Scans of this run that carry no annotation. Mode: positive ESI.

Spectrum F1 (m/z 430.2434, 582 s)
large (>33%): 119.147; 135.084
medium (8-33%): 120.071; 123.086; 133.059; 136.154; 202.066; 216.120
small (<8%): 81.066; 82.902; 99.032; 113.155; 117.056; 118.055; 124.162; 217.092; 218.122; 414.129

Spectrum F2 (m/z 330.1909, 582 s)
large (>33%): 84.936; 86.111; 91.031; 99.065; 114.986; 123.113; 148.970; 165.970
medium (8-33%): 56.947; 74.050; 80.992; 84.083; 100.091; 102.098; 168.133; 190.045; 277.121; 295.216

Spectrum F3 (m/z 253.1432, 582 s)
large (>33%): 56.955; 98.961; 120.967; 122.951; 141.022; 159.060; 171.069; 182.073; 197.164; 221.135
medium (8-33%): 80.969; 107.076; 109.119; 145.063; 157.070; 179.094; 211.178; 212.964

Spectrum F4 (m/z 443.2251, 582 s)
large (>33%): 133.113; 221.079; 239.064
medium (8-33%): 74.044; 80.951; 91.090; 119.049; 123.086; 142.981; 146.982; 148.985; 162.899; 166.977; 202.026; 255.060; 285.081; 299.027; 425.122

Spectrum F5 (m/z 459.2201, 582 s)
large (>33%): 123.040; 133.093; 149.047; 167.037; 220.982; 225.044; 239.134; 299.080
medium (8-33%): 73.014; 91.096; 137.085; 142.995; 202.121; 216.196; 227.052; 281.063; 295.164; 369.191

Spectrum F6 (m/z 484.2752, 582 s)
large (>33%): 99.087; 101.038; 102.070; 123.133; 202.160; 342.183
medium (8-33%): 81.017; 97.089; 133.123; 143.121; 184.022; 215.895; 255.205; 258.172; 342.754; 393.137; 417.405; 466.125

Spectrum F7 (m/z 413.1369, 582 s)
large (>33%): 142.897
medium (8-33%): 81.008; 119.122; 123.086; 133.104; 202.050; 233.055; 251.168; 301.098
small (<8%): 83.076; 147.162; 189.027; 192.946; 209.079; 213.101; 223.052; 266.987; 339.305

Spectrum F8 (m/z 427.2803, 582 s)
large (>33%): 203.162
medium (8-33%): 57.077; 71.090; 121.140; 139.094; 185.133; 202.221; 216.154
small (<8%): 81.097; 97.077; 143.084; 149.050; 184.152; 202.761; 250.186; 355.973

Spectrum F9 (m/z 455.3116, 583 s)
large (>33%): 85.999; 123.083; 437.208
medium (8-33%): 80.957; 84.121; 102.082; 119.090; 136.994; 138.156; 184.232; 193.054; 202.113; 209.143; 267.083; 286.215; 331.194; 355.031; 408.396

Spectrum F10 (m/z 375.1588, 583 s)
large (>33%): 123.117; 175.990; 177.108; 201.013; 202.053
medium (8-33%): 57.959; 81.078; 84.060; 99.075; 124.120; 143.162; 171.047; 203.204; 216.104; 234.201; 258.174; 285.240; 357.036

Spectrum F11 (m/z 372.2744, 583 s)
large (>33%): 176.096; 372.275
medium (8-33%): 123.163; 148.013; 158.151
small (<8%): 72.983; 91.046; 101.094; 102.066; 111.052; 129.090; 129.995; 147.035; 216.107; 284.958; 286.007

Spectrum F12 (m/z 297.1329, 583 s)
large (>33%): 133.060
medium (8-33%): 81.034; 225.026; 227.036
small (<8%): 57.011; 69.053; 72.994; 83.070; 84.982; 91.079; 95.025; 107.034; 111.051; 121.016; 123.078; 165.003; 254.012; 279.096

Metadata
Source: Homo sapiens
Mass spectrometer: Orbitrap Eclipse
Material: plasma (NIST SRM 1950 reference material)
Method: MS/MS in quadrupole linear ion trap
Study: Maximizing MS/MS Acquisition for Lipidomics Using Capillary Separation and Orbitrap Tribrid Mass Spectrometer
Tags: lipidomics, nanoLC, tribrid instrument
MassIVE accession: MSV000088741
